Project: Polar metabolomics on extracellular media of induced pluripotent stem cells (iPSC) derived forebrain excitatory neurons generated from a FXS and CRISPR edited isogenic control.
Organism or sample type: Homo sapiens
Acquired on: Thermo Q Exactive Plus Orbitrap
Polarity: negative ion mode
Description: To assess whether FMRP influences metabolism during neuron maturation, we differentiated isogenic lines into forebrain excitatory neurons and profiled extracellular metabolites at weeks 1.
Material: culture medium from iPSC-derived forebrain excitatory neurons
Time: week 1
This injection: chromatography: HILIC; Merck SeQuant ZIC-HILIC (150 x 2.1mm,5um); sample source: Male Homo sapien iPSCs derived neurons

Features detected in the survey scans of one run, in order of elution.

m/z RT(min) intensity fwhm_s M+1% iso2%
192.041 1.54 4.3e4 19 - -
185.057 1.54 4.0e4 16 - -
211.081 1.54 3.9e4 6 - -
228.100 1.54 3.9e4 6 - -
112.014 1.54 3.7e4 9 - -
148.014 1.54 3.7e4 10 - -
126.055 1.54 3.7e4 7 - -
188.065 1.54 3.1e4 6 - -
141.020 1.56 9.8e4 12 - -
188.046 1.56 6.5e4 31 - -
201.041 1.56 6.4e4 45 - -
224.057 1.56 6.2e4 6 - -
122.966 1.56 6.1e4 45 - -
85.003 1.56 5.4e4 16 - -
96.019 1.56 5.1e4 6 - -
111.008 1.56 4.0e4 6 - -
112.998 1.56 3.9e4 7 - -
128.071 1.59 4.7e4 13 - -
115.039 1.61 5.8e4 48 - -
139.006 1.61 5.2e4 25 - -
95.979 1.61 4.3e4 26 - -
130.929 1.61 3.6e4 7 - -
117.020 1.64 2.1e5 7 - -
103.998 1.64 4.4e4 22 - -
228.052 1.64 4.2e4 19 - -
94.037 1.64 4.1e4 7 - -
181.072 1.64 3.9e4 7 - -
151.039 1.64 3.9e4 7 - -
99.925 1.66 3.9e4 7 - -
208.062 1.69 6.0e4 19 - -
71.012 1.69 4.6e4 10 - -
134.059 1.71 5.7e4 10 - -
117.020 1.73 2.5e5 9 - -
129.045 1.73 8.3e4 22 - -
250.085 1.73 7.7e4 5 - -
206.068 1.73 6.5e4 22 - -
164.057 1.73 6.2e4 17 - -
257.079 1.73 6.1e4 13 - -
174.086 1.73 5.6e4 10 - -
110.071 1.73 5.4e4 7 - -
163.025 1.73 5.0e4 13 - -
219.052 1.73 4.6e4 6 - -
156.031 1.73 4.3e4 6 - -
194.057 1.73 4.3e4 9 - -
211.081 1.73 4.2e4 13 - -
85.039 1.73 4.1e4 10 - -
198.042 1.73 4.1e4 9 - -
279.111 1.73 3.8e4 7 - -
267.112 1.73 3.8e4 4 - -
209.068 1.73 3.8e4 6 - -
188.065 1.73 3.6e4 6 - -
317.127 1.73 3.6e4 4 - -
221.058 1.73 3.3e4 4 - -
228.100 1.73 3.2e4 9 - -
113.023 1.73 3.2e4 7 - -
137.940 1.76 5.9e4 70 - -
204.052 1.76 4.1e4 12 - -
154.025 1.76 3.6e4 13 - -
106.037 1.78 7.4e4 7 - -
143.070 1.78 4.7e4 10 - -
85.998 1.78 3.7e4 9 - -
162.041 1.78 3.6e4 6 - -
152.038 1.81 6.5e4 16 - -
90.970 1.81 5.3e4 10 - -
166.025 1.81 3.6e4 6 - -
99.055 1.83 4.9e4 13 - -
473.283 1.84 8.3e4 9 32 -
214.092 1.86 4.3e4 19 - -
309.175 1.88 1.2e5 8 11 -
239.060 1.88 6.2e4 12 - -
164.071 1.88 5.1e4 13 - -
353.201 1.88 4.6e4 9 15 -
95.979 1.88 4.5e4 6 - -
194.056 1.88 4.0e4 6 - -
279.164 1.88 3.8e4 9 - -
309.153 1.88 3.4e4 9 - -
305.249 1.88 8.6e4 10 - -
223.028 1.90 4.8e4 10 - -
262.095 1.90 3.3e4 4 - -
303.233 1.91 1.4e5 9 21 -
255.247 1.91 3.7e4 9 - -
277.217 1.93 7.0e4 9 - -
293.213 1.93 3.9e4 9 - -
447.135 1.93 3.4e4 7 - -
297.244 1.93 1.1e5 10 12 -
251.202 1.95 1.7e5 10 19 -
269.249 1.95 1.0e5 14 - -
295.228 1.95 9.7e4 7 - -
217.084 1.95 7.5e4 29 - -
299.259 1.95 6.3e4 9 - -
136.998 1.95 6.1e4 76 - -
94.037 1.95 4.4e4 15 - -
437.241 1.95 3.7e4 4 - -
267.233 1.95 3.3e4 10 - -
252.074 1.95 3.2e4 3 - -
286.215 1.95 3.2e4 4 - -
241.217 1.96 1.8e5 12 - -
249.186 1.96 1.2e5 9 - -
269.212 1.98 1.0e5 19 - -
170.072 1.98 9.3e4 9 - -
213.186 1.98 9.3e4 7 - -
186.041 1.98 7.2e4 71 - -
190.081 1.98 6.8e4 47 - -
141.020 1.98 6.7e4 6 - -
168.041 1.98 6.6e4 25 - -
107.060 1.98 5.9e4 10 - -
201.041 1.98 5.8e4 6 - -
252.089 1.98 4.9e4 3 - -
129.045 1.98 4.1e4 6 - -
269.131 1.98 1.1e5 9 - -
255.088 1.98 6.7e4 10 - -
117.020 2.00 2.5e5 13 - -
93.045 2.00 1.2e5 26 - -
228.205 2.00 1.1e5 10 - -
271.228 2.00 9.8e4 12 - -
242.069 2.00 8.6e4 4 - -
187.098 2.00 8.2e4 9 - -
186.067 2.00 7.7e4 9 - -
174.030 2.00 6.2e4 10 - -
175.025 2.00 5.9e4 30 - -
244.120 2.00 5.9e4 4 - -
160.087 2.00 5.9e4 10 - -
192.077 2.00 5.8e4 12 - -
110.071 2.00 5.3e4 7 - -
256.120 2.00 4.6e4 4 - -
243.088 2.00 3.8e4 22 - -
241.072 2.01 1.9e5 9 23 -
569.057 2.01 1.3e5 3 - -
353.049 2.01 6.4e4 6 - -
269.140 2.02 2.0e5 8 - -
234.063 2.02 1.6e5 4 - -
265.084 2.02 4.3e4 6 - -
133.065 2.05 1.5e5 102 - -
185.154 2.05 1.3e5 7 - -
679.218 2.05 1.3e5 11 - -
367.065 2.05 1.2e5 10 - -
490.111 2.08 1.8e5 13 - -
104.141 2.10 2.3e5 10 - -
117.284 2.10 1.7e5 10 - -
482.109 2.10 1.6e5 7 - -
263.033 2.10 1.4e5 7 - -
484.124 2.12 1.9e5 8 - -
211.134 2.12 1.9e5 13 - -
253.145 2.12 1.5e5 8 - -
104.366 2.12 9.8e4 7 - -
406.174 2.12 1.2e5 8 - -
359.190 2.12 1.0e5 6 - -
165.040 2.17 1.9e5 14 - -
182.963 2.17 8.0e4 7 - -
265.148 2.17 5.0e4 20 - -
121.028 2.19 2.2e5 13 - -
674.229 2.19 6.8e4 5 - -
268.095 2.19 6.8e4 4 - -
231.100 2.19 6.1e4 9 - -
454.115 2.19 1.7e5 7 - -
312.172 2.21 5.6e4 13 - -
157.086 2.21 5.2e4 6 - -
205.085 2.21 5.0e4 7 - -
269.249 2.21 3.6e4 17 - -
280.132 2.21 3.3e4 4 - -
673.226 2.24 9.1e4 13 - -
281.043 2.24 5.4e4 7 - -
296.127 2.24 5.1e4 3 - -
250.085 2.24 3.8e4 10 - -
570.057 2.24 3.8e4 9 - -
279.028 2.24 3.7e4 7 - -
680.218 2.24 3.6e4 6 - -
242.068 2.24 3.6e4 11 - -
163.075 2.26 2.7e5 9 - -
230.104 2.26 1.5e5 9 - -
240.089 2.26 1.0e5 9 - -
238.109 2.26 9.6e4 23 - -
220.084 2.26 9.3e4 12 - -
187.098 2.26 7.1e4 7 - -
176.093 2.26 7.0e4 10 - -
226.109 2.26 6.9e4 9 - -
124.059 2.26 6.3e4 6 - -
110.071 2.26 5.8e4 6 - -
351.033 2.26 5.7e4 7 - -
155.070 2.26 5.6e4 6 - -
257.079 2.26 4.8e4 3 - -
277.018 2.26 4.7e4 7 - -
111.008 2.26 4.4e4 9 - -
245.079 2.26 4.1e4 4 - -
257.239 2.26 3.4e4 15 - -
117.020 2.28 2.3e5 13 - -
94.040 2.28 1.6e5 27 - -
117.045 2.28 1.0e5 163 - -
158.054 2.28 1.0e5 13 - -
187.073 2.28 9.4e4 10 - -
73.016 2.28 9.1e4 26 - -
76.987 2.28 9.1e4 11 - -
189.041 2.28 9.0e4 190 - -
219.088 2.28 8.1e4 13 - -
125.071 2.28 6.0e4 17 - -
143.070 2.28 5.9e4 19 - -
163.070 2.28 5.9e4 11 - -
343.132 2.28 5.2e4 9 - -
84.044 2.28 4.8e4 13 - -
174.086 2.28 4.4e4 7 - -
530.103 2.28 4.0e4 7 - -
167.045 2.28 3.7e4 7 - -
187.006 2.28 3.7e4 6 - -
199.133 2.28 3.6e4 6 - -
120.032 2.28 3.4e4 6 - -
456.131 2.29 4.3e4 11 - -
174.041 2.31 7.4e4 11 - -
141.091 2.31 6.2e4 13 - -
127.014 2.31 5.4e4 13 - -
141.030 2.31 4.7e4 10 - -
440.098 2.31 1.7e5 8 16 -
242.176 2.31 9.0e4 7 - -
182.963 2.33 9.4e4 156 - -
92.013 2.33 5.1e4 11 - -
180.041 2.33 4.7e4 6 - -
136.990 2.33 4.2e4 6 - -
165.018 2.33 3.7e4 7 - -
130.094 2.36 9.9e4 9 - -
79.956 2.36 6.6e4 16 - -
115.003 2.36 6.1e4 13 - -
301.121 2.36 3.9e4 10 - -
245.115 2.36 3.9e4 4 - -
398.344 2.38 3.3e4 7 - -
498.013 2.40 2.2e5 6 21 -
207.012 2.40 1.8e5 9 - -
78.958 2.40 9.9e4 6 - -
264.147 2.40 7.0e4 7 - -
211.097 2.40 5.7e4 17 - -
255.088 2.40 4.7e4 4 - -
263.140 2.40 4.2e4 7 - -
269.103 2.40 3.2e4 11 - -
241.108 2.40 3.2e4 10 - -
482.070 2.41 8.0e4 9 - -
239.105 2.43 2.1e5 52 - -
158.035 2.43 2.0e5 193 - -
143.035 2.43 1.7e5 34 - -
215.093 2.43 1.4e5 30 - -
252.100 2.43 1.3e5 12 - -
171.102 2.43 1.2e5 20 - -
187.073 2.43 1.2e5 62 - -
212.057 2.43 1.1e5 160 - -
187.098 2.43 9.6e4 71 - -
350.028 2.43 8.5e4 8 - -
189.089 2.43 8.3e4 13 - -
188.082 2.43 8.2e4 13 - -
124.059 2.43 7.3e4 14 - -
154.086 2.43 6.9e4 16 - -
244.120 2.43 6.3e4 12 - -
127.075 2.43 5.2e4 10 - -
137.940 2.43 5.2e4 6 - -
293.127 2.43 4.6e4 4 - -
226.092 2.43 4.5e4 6 - -
326.188 2.43 4.2e4 17 - -
194.056 2.43 4.1e4 6 - -
284.127 2.43 4.1e4 7 - -
229.109 2.43 3.4e4 19 - -
142.061 2.43 3.2e4 6 - -
292.132 2.43 3.1e4 10 - -
273.125 2.43 2.1e5 6 17 -
458.145 2.43 1.2e5 9 17 -
466.114 2.43 4.4e4 6 - -
186.113 2.45 2.3e5 7 - -
94.037 2.45 6.0e4 9 - -
120.032 2.45 5.0e4 40 - -
236.093 2.46 5.2e4 10 - -
337.116 2.46 3.7e4 6 - -
229.155 2.46 3.4e4 4 - -
218.082 2.48 1.8e5 6 - -
281.108 2.48 7.9e4 7 - -
85.065 2.48 5.5e4 7 - -
162.041 2.48 4.1e4 10 - -
243.068 2.48 4.4e4 6 - -
116.927 2.50 2.6e5 172 - -
135.019 2.50 1.6e5 170 - -
201.089 2.50 1.2e5 143 - -
108.032 2.50 1.2e5 13 - -
167.057 2.50 1.1e5 56 - -
178.073 2.50 9.5e4 20 - -
141.066 2.50 8.7e4 26 - -
217.084 2.50 8.5e4 9 - -
112.050 2.50 8.1e4 58 - -
227.068 2.50 7.4e4 7 - -
151.070 2.50 6.9e4 78 - -
128.071 2.50 6.4e4 17 - -
168.049 2.50 4.8e4 10 - -
233.104 2.50 3.6e4 4 - -
256.120 2.50 3.6e4 6 - -
285.111 2.50 3.5e4 10 - -
94.003 2.52 2.7e5 20 - -
150.030 2.52 2.6e5 23 - -
76.003 2.52 2.6e5 22 - -
135.055 2.52 2.5e5 195 - -
152.046 2.52 2.4e5 22 - -
160.062 2.52 2.2e5 22 - -
188.057 2.52 2.1e5 29 - -
100.039 2.52 2.1e5 26 - -
138.030 2.52 1.9e5 23 - -
166.061 2.52 1.9e5 190 - -
191.057 2.52 1.9e5 187 - -
200.057 2.52 1.8e5 66 - -
113.034 2.52 1.8e5 76 - -
151.050 2.52 1.8e5 30 - -
139.050 2.52 1.7e5 143 - -
94.029 2.52 1.7e5 30 - -
140.045 2.52 1.7e5 69 - -
148.062 2.52 1.6e5 167 - -
151.061 2.52 1.5e5 49 - -
178.061 2.52 1.5e5 85 - -
176.046 2.52 1.5e5 190 - -
98.035 2.52 1.5e5 22 - -
243.100 2.52 1.4e5 177 - -
104.024 2.52 1.4e5 22 - -
127.050 2.52 1.4e5 141 - -
185.046 2.52 1.3e5 177 - -
115.050 2.52 1.3e5 26 - -
179.057 2.52 1.3e5 63 - -
197.083 2.52 1.2e5 13 - -
218.068 2.52 1.2e5 39 - -
119.035 2.52 1.1e5 12 - -
115.014 2.52 1.1e5 22 - -
144.019 2.52 1.1e5 81 - -
84.019 2.52 1.1e5 9 - -
153.030 2.52 1.0e5 40 - -
160.070 2.52 1.0e5 24 - -
97.003 2.52 9.9e4 22 - -
147.055 2.52 9.8e4 12 - -
126.030 2.52 9.5e4 4 - -
100.998 2.52 9.4e4 22 - -
187.081 2.52 9.0e4 78 - -
116.034 2.52 8.9e4 23 - -
106.044 2.52 8.6e4 6 - -
123.030 2.52 8.6e4 26 - -
153.041 2.52 8.0e4 9 - -
100.003 2.52 8.0e4 22 - -
155.045 2.52 7.9e4 10 - -
106.048 2.52 7.5e4 95 - -
168.041 2.52 6.9e4 12 - -
180.041 2.52 6.8e4 19 - -
139.014 2.52 6.8e4 7 - -
134.054 2.52 6.7e4 60 - -
215.105 2.52 6.7e4 6 - -
141.030 2.52 6.4e4 43 - -
192.077 2.52 6.3e4 12 - -
96.044 2.52 6.3e4 120 - -
179.093 2.52 6.1e4 6 - -
176.093 2.52 6.0e4 10 - -
149.071 2.52 5.6e4 29 - -
148.070 2.52 5.5e4 58 - -
152.082 2.52 5.1e4 40 - -
110.071 2.52 4.5e4 13 - -
194.905 2.52 4.3e4 6 - -
267.111 2.52 3.4e4 4 - -
260.115 2.52 3.3e4 9 - -
244.084 2.53 7.4e4 10 - -
245.116 2.53 4.7e4 6 - -
233.068 2.53 3.6e4 6 - -
254.116 2.53 3.5e4 22 - -
159.030 2.55 2.3e5 53 - -
120.019 2.55 2.3e5 147 - -
169.051 2.55 2.1e5 72 - -
211.073 2.55 2.0e5 177 - -
147.030 2.55 1.8e5 85 - -
142.040 2.55 1.8e5 190 - -
255.100 2.55 1.6e5 10 - -
241.084 2.55 1.5e5 10 - -
205.073 2.55 1.5e5 60 - -
224.094 2.55 1.4e5 7 - -
172.070 2.55 1.3e5 195 - -
213.078 2.55 1.2e5 206 - -
166.887 2.55 1.2e5 13 - -
149.035 2.55 1.2e5 37 - -
226.891 2.55 1.2e5 11 - -
95.060 2.55 1.0e5 29 - -
161.899 2.55 9.8e4 13 - -
118.898 2.55 8.9e4 7 - -
269.116 2.55 8.5e4 22 - -
249.089 2.55 8.2e4 13 - -
239.068 2.55 8.2e4 7 - -
174.041 2.55 8.1e4 63 - -
238.084 2.55 7.9e4 6 - -
199.098 2.55 7.4e4 20 - -
234.099 2.55 7.3e4 4 - -
199.081 2.55 7.0e4 22 - -
238.073 2.55 7.0e4 10 - -
93.019 2.55 6.9e4 13 - -
206.068 2.55 6.7e4 16 - -
171.030 2.55 6.7e4 9 - -
164.065 2.55 6.6e4 58 - -
176.065 2.55 6.2e4 13 - -
215.068 2.55 6.2e4 23 - -
192.088 2.55 6.1e4 9 - -
153.066 2.55 5.9e4 12 - -
241.121 2.55 5.7e4 12 - -
258.100 2.55 5.5e4 13 - -
175.025 2.55 5.5e4 7 - -
174.086 2.55 5.5e4 9 - -
126.055 2.55 5.4e4 20 - -
280.096 2.55 5.4e4 9 - -
263.105 2.55 5.1e4 10 - -
150.041 2.55 5.1e4 7 - -
